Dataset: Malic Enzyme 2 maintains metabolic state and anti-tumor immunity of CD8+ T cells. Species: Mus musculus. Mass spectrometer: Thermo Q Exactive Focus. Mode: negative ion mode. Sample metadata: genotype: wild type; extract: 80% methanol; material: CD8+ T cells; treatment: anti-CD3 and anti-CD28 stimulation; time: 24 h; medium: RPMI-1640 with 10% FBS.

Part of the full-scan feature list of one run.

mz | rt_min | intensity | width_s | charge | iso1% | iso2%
119.017 | 24.15 | 3.2e6 | 15 | 1 | 5 | -
94.981 | 24.24 | 7.1e6 | 9 | - | - | -
89.025 | 24.28 | 4.5e6 | 4 | - | - | -
89.025 | 24.31 | 4.5e6 | 5 | - | - | -
94.981 | 24.39 | 7.8e6 | 5 | - | - | -
141.017 | 24.44 | 6.4e6 | 33 | - | - | -
94.981 | 24.47 | 8.0e6 | 4 | - | - | -
89.025 | 24.50 | 4.4e6 | 5 | - | - | -
94.981 | 24.51 | 8.5e6 | 8 | - | - | -
89.025 | 24.53 | 4.7e6 | 12 | - | - | -
89.025 | 24.75 | 4.6e6 | 18 | - | - | -
94.981 | 24.83 | 8.7e6 | 11 | - | - | -
89.025 | 24.86 | 4.2e6 | 5 | - | - | -
89.025 | 24.98 | 4.6e6 | 12 | - | - | -
94.981 | 25.01 | 1.3e7 | 6 | - | - | -
119.017 | 25.03 | 4.7e6 | 4 | - | - | -
94.981 | 25.04 | 2.1e7 | 8 | - | - | -
250.055 | 25.04 | 4.6e6 | 6 | 1 | 13 | 5
172.958 | 25.09 | 2.9e7 | 6 | - | - | -
154.948 | 25.09 | 1.0e7 | 47 | - | - | -
232.925 | 25.09 | 9.4e6 | 16 | - | - | -
119.017 | 25.09 | 8.7e6 | 5 | 1 | 4 | -
292.892 | 25.09 | 6.7e6 | 12 | - | - | -
310.903 | 25.09 | 3.7e6 | 11 | - | - | -
370.870 | 25.09 | 3.3e6 | 6 | 1 | 23 | 15
173.958 | 25.09 | 3.0e6 | 5 | 1 | 14 | 3
256.961 | 25.10 | 2.8e6 | 45 | - | - | -
119.017 | 25.13 | 8.5e6 | 4 | - | - | -
141.017 | 25.15 | 5.2e6 | 4 | - | - | -
155.002 | 25.16 | 4.2e6 | 40 | - | - | -
119.017 | 25.18 | 1.3e7 | 5 | - | - | -
94.981 | 25.19 | 2.4e7 | 12 | - | - | -
89.025 | 25.19 | 2.8e6 | 11 | - | - | -
141.017 | 25.21 | 5.5e6 | 5 | - | - | -
173.958 | 25.22 | 2.5e6 | 9 | - | - | -
119.017 | 25.27 | 1.4e7 | 3 | - | - | -
76.970 | 25.28 | 3.9e6 | 7 | - | - | -
141.017 | 25.33 | 6.8e6 | 6 | - | - | -
119.017 | 25.36 | 1.7e7 | 6 | 1 | 3 | -
199.171 | 25.36 | 2.9e6 | 21 | 1 | 16 | -
141.017 | 25.38 | 6.6e6 | 5 | - | - | -
94.981 | 25.41 | 2.3e7 | 5 | - | - | -
114.936 | 25.41 | 3.2e6 | 6 | - | - | -
141.017 | 25.45 | 6.8e6 | 8 | - | - | -
76.970 | 25.45 | 5.9e6 | 32 | - | - | -
119.017 | 25.48 | 1.7e7 | 8 | - | - | -
119.017 | 25.53 | 1.8e7 | 5 | - | - | -
227.202 | 25.54 | 3.1e6 | 24 | 1 | 17 | -
76.970 | 25.56 | 5.2e6 | 6 | - | - | -
114.936 | 25.57 | 4.4e6 | 12 | - | - | -
283.265 | 25.66 | 3.8e7 | 11 | 1 | 20 | 2
114.936 | 25.66 | 4.1e6 | 6 | - | - | -
281.249 | 25.68 | 4.9e6 | 9 | 1 | 19 | 5
339.201 | 25.68 | 4.9e6 | 9 | 1 | 19 | 4
255.234 | 25.69 | 4.5e7 | 10 | 1 | 18 | 1
325.185 | 25.69 | 9.2e6 | 9 | 1 | 21 | 4
311.169 | 25.69 | 3.8e6 | 15 | 1 | 20 | 6
279.233 | 25.69 | 2.7e6 | 14 | 1 | 21 | -
94.981 | 25.71 | 2.7e7 | 10 | - | - | -
119.017 | 25.71 | 1.8e7 | 9 | - | - | -
76.970 | 25.71 | 6.4e6 | 14 | - | - | -
155.002 | 25.71 | 2.7e6 | 10 | - | - | -
232.925 | 25.73 | 4.1e6 | 10 | - | - | -
205.160 | 25.74 | 4.1e6 | 26 | - | - | -
119.017 | 25.77 | 1.6e7 | 12 | - | - | -
114.936 | 25.77 | 3.5e6 | 7 | - | - | -
106.041 | 25.80 | 3.0e6 | 4 | - | - | -
94.981 | 25.82 | 2.2e7 | 6 | - | - | -
94.981 | 25.86 | 1.8e7 | 4 | - | - | -
94.981 | 25.91 | 1.9e7 | 7 | - | - | -
